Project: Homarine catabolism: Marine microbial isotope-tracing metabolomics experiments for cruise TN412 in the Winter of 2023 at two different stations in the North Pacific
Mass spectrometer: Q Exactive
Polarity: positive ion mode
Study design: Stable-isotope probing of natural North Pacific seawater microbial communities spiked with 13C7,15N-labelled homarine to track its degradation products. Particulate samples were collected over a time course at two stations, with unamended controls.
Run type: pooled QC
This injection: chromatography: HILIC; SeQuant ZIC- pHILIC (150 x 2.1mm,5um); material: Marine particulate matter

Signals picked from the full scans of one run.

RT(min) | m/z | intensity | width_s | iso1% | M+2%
15.10 | 881.487 | 7.6e4 | 10 | - | -
15.10 | 814.902 | 7.2e4 | 15 | - | -
15.10 | 678.888 | 6.3e4 | 9 | - | -
15.10 | 816.949 | 6.1e4 | 7 | - | -
15.10 | 102.034 | 4.6e4 | 13 | - | -
15.10 | 711.992 | 4.5e4 | 9 | - | -
15.11 | 365.011 | 2.8e5 | 12 | - | -
15.11 | 575.977 | 2.6e5 | 11 | - | -
15.11 | 218.975 | 2.6e5 | 30 | - | -
15.11 | 460.983 | 2.6e5 | 12 | - | -
15.11 | 232.991 | 1.8e5 | 12 | - | -
15.11 | 366.910 | 1.6e5 | 19 | - | -
15.11 | 116.002 | 1.5e5 | 15 | - | -
15.11 | 766.493 | 1.5e5 | 13 | 28 | -
15.11 | 296.972 | 1.2e5 | 20 | - | -
15.11 | 345.989 | 1.1e5 | 8 | - | -
15.11 | 651.500 | 1.1e5 | 12 | 39 | -
15.11 | 134.025 | 9.1e4 | 13 | - | -
15.11 | 134.027 | 8.5e4 | 14 | - | -
15.11 | 295.976 | 8.2e4 | 23 | - | -
15.11 | 80.050 | 7.7e4 | 197 | - | -
15.11 | 270.975 | 5.9e4 | 20 | - | -
15.11 | 597.959 | 4.8e4 | 9 | - | -
15.11 | 702.955 | 4.3e4 | 9 | - | -
15.11 | 253.949 | 3.4e4 | 14 | - | -
15.11 | 232.999 | 3.4e4 | 10 | - | -
15.11 | 223.012 | 2.9e4 | 27 | - | -
15.13 | 293.991 | 1.8e5 | 19 | 19 | 26
15.13 | 60.065 | 1.5e5 | 48 | - | -
15.13 | 650.501 | 1.5e5 | 11 | - | -
15.13 | 469.918 | 1.3e5 | 16 | - | -
15.13 | 577.974 | 7.2e4 | 6 | - | -
15.13 | 364.014 | 7.1e4 | 10 | - | -
15.13 | 596.997 | 5.4e4 | 6 | - | -
15.13 | 711.892 | 5.2e4 | 13 | - | -
15.13 | 817.948 | 5.1e4 | 12 | - | -
15.13 | 823.491 | 4.7e4 | 12 | - | -
15.13 | 163.968 | 4.5e4 | 12 | - | -
15.13 | 262.034 | 4.3e4 | 15 | - | -
15.13 | 111.040 | 4.3e4 | 7 | - | -
15.13 | 570.834 | 3.6e4 | 31 | - | -
15.13 | 875.444 | 3.6e4 | 11 | - | -
15.13 | 130.159 | 3.4e4 | 85 | - | -
15.14 | 319.988 | 1.6e5 | 21 | - | -
15.14 | 318.992 | 1.3e5 | 19 | - | -
15.14 | 292.014 | 1.1e5 | 52 | - | -
15.14 | 481.904 | 1.1e5 | 15 | - | -
15.14 | 250.026 | 9.8e4 | 11 | - | -
15.14 | 880.488 | 8.3e4 | 11 | - | -
15.14 | 220.024 | 6.7e4 | 16 | - | -
15.14 | 264.014 | 5.2e4 | 26 | - | -
15.14 | 333.969 | 5.2e4 | 9 | - | -
15.14 | 563.894 | 4.4e4 | 12 | - | -
15.14 | 280.958 | 4.2e4 | 20 | - | -
15.14 | 462.979 | 3.9e4 | 11 | - | -
15.14 | 611.860 | 3.8e4 | 10 | - | -
15.14 | 512.879 | 3.6e4 | 16 | - | -
15.14 | 278.970 | 3.3e4 | 23 | - | -
15.14 | 498.863 | 3.0e4 | 19 | - | -
15.16 | 92.037 | 2.8e5 | 4 | - | -
15.16 | 367.959 | 2.8e5 | 15 | - | -
15.16 | 494.869 | 2.7e5 | 26 | 39 | -
15.16 | 420.901 | 2.1e5 | 37 | 38 | -
15.16 | 824.989 | 1.8e5 | 11 | 25 | 21
15.16 | 103.051 | 1.1e5 | 13 | - | -
15.16 | 699.908 | 1.0e5 | 14 | - | -
15.16 | 450.896 | 8.1e4 | 15 | - | -
15.16 | 449.900 | 4.3e4 | 16 | - | -
15.16 | 701.955 | 4.3e4 | 20 | - | -
15.16 | 708.498 | 3.5e4 | 13 | - | -
15.16 | 95.546 | 3.5e4 | 12 | - | -
15.16 | 396.914 | 3.3e4 | 39 | - | -
15.16 | 513.894 | 3.2e4 | 19 | - | -
15.17 | 351.933 | 2.4e5 | 20 | - | -
15.17 | 94.546 | 2.2e5 | 71 | - | -
15.17 | 765.495 | 1.8e5 | 13 | - | -
15.17 | 137.983 | 1.5e5 | 23 | - | -
15.17 | 568.836 | 6.4e4 | 16 | - | -
15.17 | 702.856 | 3.4e4 | 18 | - | -
15.17 | 817.849 | 3.4e4 | 29 | - | -
15.17 | 760.452 | 3.1e4 | 10 | - | -
15.19 | 511.896 | 7.7e4 | 19 | - | -
15.19 | 241.004 | 5.4e4 | 31 | - | -
15.19 | 279.961 | 4.6e4 | 18 | - | -
15.19 | 585.863 | 4.5e4 | 16 | - | -
15.19 | 651.000 | 3.9e4 | 9 | - | -
15.19 | 222.987 | 3.9e4 | 26 | - | -
15.19 | 228.232 | 3.8e4 | 53 | - | -
15.19 | 205.994 | 3.7e4 | 31 | - | -
15.19 | 97.089 | 3.6e4 | 28 | - | -
15.19 | 685.828 | 2.9e4 | 13 | - | -
15.20 | 223.977 | 2.0e5 | 42 | - | -
15.20 | 177.948 | 6.6e4 | 28 | - | -
15.20 | 178.997 | 6.2e4 | 24 | - | -
15.20 | 180.982 | 5.3e4 | 29 | - | -
15.20 | 181.979 | 5.3e4 | 12 | - | -
15.20 | 644.460 | 3.7e4 | 9 | - | -
15.20 | 683.830 | 3.5e4 | 32 | - | -
15.22 | 251.991 | 2.3e5 | 39 | - | -
15.22 | 496.866 | 1.4e5 | 27 | - | -
